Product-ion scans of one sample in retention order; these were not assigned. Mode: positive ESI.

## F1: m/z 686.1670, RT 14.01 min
• [429.0836]=11
• [372.1006]=27
• [371.1006]=100
• [356.0682]=26
• [355.0842]=23
• [355.0674]=87
• [317.2719]=4
• [297.0789]=12
• [281.0430]=7
• [267.9984]=4
• [227.0356]=5
• [223.0642]=39
• [211.1766]=5

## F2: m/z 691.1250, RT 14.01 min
• [678.2085]=36
• [663.4517]=28
• [375.1094]=28
• [374.0863]=26
• [373.1005]=49
• [308.2199]=26
• [297.1371]=67
• [291.1573]=52
• [280.2148]=36
• [245.0726]=32
• [208.1678]=26
• [134.0804]=100

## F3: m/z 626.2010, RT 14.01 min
• [506.3309]=5
• [445.1196]=5
• [444.7130]=10
• [430.0945]=5
• [429.2707]=7
• [429.1059]=7
• [429.0852]=5
• [429.0724]=8
• [372.0973]=5
• [371.1104]=38
• [371.0911]=12
• [356.0847]=11
• [356.0738]=34
• [355.0733]=100
• [355.0501]=5
• [341.0277]=24
• [330.2935]=6
• [302.9824]=6
• [299.0561]=7
• [281.0650]=12
• [281.0486]=12
• [281.0382]=5
• [267.9966]=5
• [267.0181]=5
• [267.0042]=5
• [250.9625]=5
• [241.2107]=5
• [224.0562]=11
• [223.0641]=40
• [221.0882]=5
• [209.0169]=5
• [207.0358]=17
• [201.1454]=5
• [149.0530]=11
• [109.1027]=10

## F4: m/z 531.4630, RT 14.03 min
• [515.3541]=92
• [467.8917]=73
• [456.3315]=96
• [297.9749]=100
• [295.1386]=69

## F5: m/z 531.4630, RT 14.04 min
• [521.5508]=60
• [485.2162]=67
• [453.3225]=63
• [422.9098]=73
• [403.3705]=100
• [362.2909]=77
• [345.3128]=70
• [345.2905]=90
• [289.0554]=90
• [255.1938]=60
• [141.0911]=60
• [104.9958]=77

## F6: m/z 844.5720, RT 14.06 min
• [844.5739]=100
• [798.7335]=10
• [771.5723]=5
• [559.3233]=5
• [484.5709]=6
• [380.1697]=7
• [241.1667]=8
• [225.8236]=5

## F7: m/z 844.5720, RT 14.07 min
• [844.5770]=100
• [834.7444]=6
• [771.5588]=5
• [740.3956]=4
• [700.5311]=6
• [671.8365]=6
• [467.2972]=4
• [419.3849]=5
• [294.2114]=6
• [243.2063]=8
• [208.1054]=6

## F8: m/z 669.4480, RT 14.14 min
• [651.4146]=42
• [642.3240]=30
• [634.4796]=27
• [633.5110]=70
• [593.1572]=28
• [579.4049]=85
• [478.7138]=37
• [429.1001]=36
• [395.2125]=30
• [355.0721]=31
• [282.0590]=30
• [281.2509]=27
• [232.0300]=33
• [64.9863]=100

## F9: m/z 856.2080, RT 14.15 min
• [856.2146]=100
• [840.8695]=5
• [816.0597]=5
• [815.1063]=7
• [774.9250]=5
• [765.4996]=5
• [673.3158]=8
• [672.4198]=5
• [589.4493]=6
• [549.4067]=16
• [503.4635]=7
• [360.2414]=5
• [346.1991]=5
• [343.0127]=6
• [283.0373]=5
• [233.1759]=5
• [157.1055]=10

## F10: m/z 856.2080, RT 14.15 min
• [838.5662]=73
• [776.5500]=100
• [775.6660]=60
• [728.1183]=93
• [676.7310]=70
• [672.0287]=70
• [603.9042]=67
• [485.3131]=80
• [450.3087]=67
• [382.3238]=63
• [274.2040]=93

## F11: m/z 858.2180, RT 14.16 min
• [843.1360]=79
• [824.0717]=75
• [799.6423]=75
• [739.6555]=75
• [653.4258]=64
• [593.1627]=71
• [575.4059]=71
• [554.4243]=64
• [540.5795]=75
• [441.2961]=75
• [396.2583]=68
• [392.2402]=100
• [294.1372]=86
• [260.9297]=71
• [251.0814]=64
• [244.1653]=86
• [239.1775]=79
• [191.9500]=64

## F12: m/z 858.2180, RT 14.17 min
• [858.2071]=100
• [840.7476]=2
• [692.1965]=2
• [585.5167]=1
• [538.4980]=1
• [450.0177]=1
• [441.2896]=3
• [425.6529]=1
• [194.1626]=2
• [144.1876]=3
• [135.1215]=2

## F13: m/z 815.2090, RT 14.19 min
• [800.5314]=5
• [797.5745]=5
• [654.6069]=5
• [654.5883]=7
• [563.0813]=15
• [534.9675]=8
• [463.3521]=5
• [415.0314]=17
• [356.2843]=5
• [356.0749]=41
• [356.0656]=20
• [355.0778]=100
• [355.0569]=13
• [352.2486]=5
• [342.0225]=13
• [333.7468]=7
• [326.9616]=5
• [281.0599]=38
• [281.0389]=6
• [266.9976]=11
• [222.0986]=8
• [221.0968]=10
• [221.0869]=35
• [221.0778]=7
• [207.0260]=5
• [157.1213]=5
• [147.0548]=5
• [73.0514]=8

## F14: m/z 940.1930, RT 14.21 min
• [924.6238]=6
• [909.5370]=6
• [904.5947]=5
• [889.8477]=6
• [857.2028]=18
• [856.2028]=43
• [855.2199]=100
• [800.5227]=5
• [633.3818]=5
• [605.3875]=8
• [100.1112]=8

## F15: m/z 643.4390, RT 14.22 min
• [626.3216]=96
• [371.1586]=75
• [326.1667]=87
• [217.0506]=87
• [177.1164]=100

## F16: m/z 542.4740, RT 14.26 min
• [516.2253]=51
• [506.4120]=54
• [497.0927]=44
• [482.7454]=54
• [411.1357]=100
• [216.0989]=63
• [177.1142]=81
• [177.1069]=46
• [133.0861]=44

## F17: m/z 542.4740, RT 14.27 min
• [516.2750]=49
• [506.3913]=57
• [390.9720]=49
• [379.3933]=100
• [244.1180]=57
• [215.1396]=57

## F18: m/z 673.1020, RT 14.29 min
• [673.1107]=100
• [605.0746]=4
• [459.2736]=5
• [375.2904]=4

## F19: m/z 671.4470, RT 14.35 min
• [671.4432]=50
• [669.6826]=48
• [653.9989]=42
• [621.3732]=60
• [620.9130]=56
• [611.1926]=48
• [597.4379]=100
• [590.9584]=86
• [529.1725]=38
• [487.1917]=60
• [459.2904]=78
• [441.3397]=72
• [380.7451]=38
• [310.2213]=38
• [299.1588]=36
• [157.1219]=40

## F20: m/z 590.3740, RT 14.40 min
• [554.3879]=83
• [530.7289]=93
• [453.2732]=100
• [359.0525]=70

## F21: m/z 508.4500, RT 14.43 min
• [466.2631]=8
• [246.1237]=6
• [211.1602]=5
• [211.1477]=7
• [210.1529]=100
• [182.1503]=7
• [128.0715]=15
• [111.0499]=7

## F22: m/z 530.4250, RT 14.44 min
• [502.3123]=42
• [491.1254]=42
• [485.4169]=42
• [485.0923]=42
• [475.3190]=100
• [471.1355]=46
• [394.3067]=67
• [291.2415]=44
• [267.0911]=42
• [227.1967]=42
• [212.1679]=42
• [203.1369]=67
• [107.9722]=51
• [74.0975]=91

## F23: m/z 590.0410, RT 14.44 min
• [550.3813]=54
• [544.3246]=49
• [527.5127]=100
• [516.2862]=59
• [461.9751]=62
• [457.2381]=59
• [449.9395]=51
• [383.7739]=54
• [210.1531]=84
• [151.0742]=70

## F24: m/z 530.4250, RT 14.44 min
• [499.2063]=61
• [489.4251]=72
• [398.2006]=58
• [395.0522]=50
• [363.1530]=50
• [350.2356]=61
• [327.1866]=94
• [275.0614]=100

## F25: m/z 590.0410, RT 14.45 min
• [574.0298]=39
• [563.3851]=28
• [495.3375]=100
• [437.2350]=28
• [410.7585]=28
• [358.2364]=30
• [349.1727]=31
• [259.0923]=42
• [123.1187]=41

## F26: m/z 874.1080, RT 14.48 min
• [874.0997]=100
• [845.6168]=19
• [816.6537]=6
• [811.5805]=7
• [799.5368]=7
• [790.6320]=5
• [785.6483]=12
• [769.7051]=7
• [463.3108]=6
• [408.2412]=5
• [214.2611]=5

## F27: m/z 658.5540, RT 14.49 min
• [590.5074]=17
• [443.3246]=100
• [415.2590]=22
• [380.2301]=18
• [377.3147]=19
• [376.2842]=20
• [254.9420]=18
• [221.1432]=21
• [177.1077]=17
• [136.0648]=22
• [89.0655]=25

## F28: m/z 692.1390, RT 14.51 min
• [692.1443]=76
• [664.5004]=62
• [593.3101]=71
• [551.5075]=71
• [327.2342]=100
• [321.9022]=59
• [307.1120]=59
• [173.1529]=53
• [169.0422]=53

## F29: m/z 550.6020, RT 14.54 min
• [439.1841]=43
• [315.1307]=36
• [290.8634]=32
• [238.2364]=100
• [136.0502]=36

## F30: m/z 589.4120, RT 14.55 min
• [529.4285]=88
• [507.3341]=67
• [490.3659]=73
• [447.2582]=67
• [447.1186]=61
• [321.0578]=64
• [285.0565]=100

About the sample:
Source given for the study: cover crops
Preparation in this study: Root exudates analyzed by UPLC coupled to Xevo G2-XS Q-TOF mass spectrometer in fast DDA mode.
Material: root exudate
Project: CoverCrop RootExudates LCMS/MS DDA
